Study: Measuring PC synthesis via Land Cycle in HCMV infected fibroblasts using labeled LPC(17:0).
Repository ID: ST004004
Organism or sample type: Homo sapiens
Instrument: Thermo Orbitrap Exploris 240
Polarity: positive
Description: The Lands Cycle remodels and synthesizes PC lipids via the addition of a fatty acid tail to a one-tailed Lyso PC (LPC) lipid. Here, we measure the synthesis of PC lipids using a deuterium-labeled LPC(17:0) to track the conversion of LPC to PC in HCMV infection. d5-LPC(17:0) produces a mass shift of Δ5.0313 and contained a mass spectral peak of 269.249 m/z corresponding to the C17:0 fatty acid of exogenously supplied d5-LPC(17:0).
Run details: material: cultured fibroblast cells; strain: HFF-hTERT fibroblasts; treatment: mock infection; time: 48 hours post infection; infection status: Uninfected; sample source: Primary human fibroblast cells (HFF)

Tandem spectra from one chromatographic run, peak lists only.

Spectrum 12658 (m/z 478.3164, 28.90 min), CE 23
strong (>30%): 62.495 68.083 72.142 88.978 97.678 200.334 230.653 250.529 279.471 307.548

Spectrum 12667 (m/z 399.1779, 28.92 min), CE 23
strong (>30%): 399.178
weak (<5%): 100.943 172.154 183.947 228.963 265.928

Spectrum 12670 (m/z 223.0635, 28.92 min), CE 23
strong (>30%): 223.064
medium (5-30%): 51.902 58.089 90.989 115.091 127.857

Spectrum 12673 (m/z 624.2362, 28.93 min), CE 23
strong (>30%): 98.954 99.036 220.185 266.755 269.240 281.954 371.670 452.822

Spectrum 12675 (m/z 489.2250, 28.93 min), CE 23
strong (>30%): 489.226
medium (5-30%): 54.895 113.853 213.852 215.193 357.823 373.832 405.330
weak (<5%): 161.975

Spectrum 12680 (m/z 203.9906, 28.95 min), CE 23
strong (>30%): 203.991
medium (5-30%): 50.970 65.066 74.047 87.982

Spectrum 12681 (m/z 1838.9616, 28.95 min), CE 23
strong (>30%): 473.741 512.751 624.662 1145.602 1562.486 1611.756

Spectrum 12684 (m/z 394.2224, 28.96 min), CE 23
strong (>30%): 58.970 81.977 174.874 228.969 232.791 303.781

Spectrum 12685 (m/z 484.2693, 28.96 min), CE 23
strong (>30%): 68.943 146.151 228.965 422.505 484.273

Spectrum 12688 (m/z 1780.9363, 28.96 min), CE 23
strong (>30%): 185.080 195.314 202.089 259.027 311.383 432.975 436.617 652.463 790.503 1248.863 1376.666

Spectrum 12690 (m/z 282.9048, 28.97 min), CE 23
strong (>30%): 91.031 96.875

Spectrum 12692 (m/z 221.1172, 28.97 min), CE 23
strong (>30%): 221.117
medium (5-30%): 90.120 90.977 145.103 155.102 184.882

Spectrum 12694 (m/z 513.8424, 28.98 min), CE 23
strong (>30%): 68.986 80.996 101.111 158.195 205.143 218.136 459.914

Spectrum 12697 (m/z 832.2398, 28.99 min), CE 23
strong (>30%): 355.070
medium (5-30%): 163.199 176.870 202.066 208.244 221.085 228.966 239.096 281.053 299.062 304.763 415.036 590.695 618.755

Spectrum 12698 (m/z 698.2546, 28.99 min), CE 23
strong (>30%): 228.970 239.095 288.794 307.870 341.026 409.224 619.318

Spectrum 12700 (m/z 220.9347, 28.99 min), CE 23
strong (>30%): 90.977
medium (5-30%): 61.062 66.078 117.878 125.128 129.004

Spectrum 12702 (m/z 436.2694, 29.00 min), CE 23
strong (>30%): 74.007 228.966 238.000 331.992 348.130 388.257

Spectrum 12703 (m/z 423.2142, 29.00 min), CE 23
strong (>30%): 423.214
medium (5-30%): 135.041 142.081 176.175 196.890 228.971 248.095 350.860

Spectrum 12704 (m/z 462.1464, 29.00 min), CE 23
strong (>30%): 64.017 149.030 228.961 371.160

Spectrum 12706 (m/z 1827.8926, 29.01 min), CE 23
strong (>30%): 250.648 251.189 294.475 318.918 515.735 808.212 876.848

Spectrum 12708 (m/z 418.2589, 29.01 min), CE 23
strong (>30%): 74.108 99.127 190.818 283.970

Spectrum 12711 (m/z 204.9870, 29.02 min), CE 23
strong (>30%): 204.987
medium (5-30%): 49.031 56.018 88.978 121.084 164.881 193.220

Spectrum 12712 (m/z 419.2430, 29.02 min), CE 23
strong (>30%): 202.078
medium (5-30%): 98.897 184.160 191.851 215.034 228.966 245.004

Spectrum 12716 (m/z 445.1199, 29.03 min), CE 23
strong (>30%): 202.078 228.969
medium (5-30%): 64.047 138.918 159.802 181.963 306.791 359.029 435.711

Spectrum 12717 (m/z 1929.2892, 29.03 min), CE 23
strong (>30%): 202.078
medium (5-30%): 182.636 203.084 204.824 262.212 276.949 384.513 1081.910

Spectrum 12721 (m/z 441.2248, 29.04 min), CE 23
strong (>30%): 441.224
medium (5-30%): 202.078 228.967
weak (<5%): 68.052 130.839 157.052 157.936 174.216 204.082 271.820

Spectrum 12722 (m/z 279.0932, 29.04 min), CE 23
strong (>30%): 279.093
medium (5-30%): 202.078 228.965
weak (<5%): 69.099 86.863 181.865

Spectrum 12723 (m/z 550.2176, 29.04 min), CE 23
strong (>30%): 202.078 228.968
medium (5-30%): 86.028 88.978 113.021 215.904 245.006 278.955 339.163

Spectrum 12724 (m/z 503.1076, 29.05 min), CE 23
strong (>30%): 202.077 299.062 415.037
medium (5-30%): 61.974 108.915 136.985 149.045 156.023 203.082 228.968 241.792 281.050 282.994 503.109

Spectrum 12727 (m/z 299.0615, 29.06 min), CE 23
strong (>30%): 202.078
medium (5-30%): 119.943 182.120 207.000 209.109 228.962 259.139 299.062
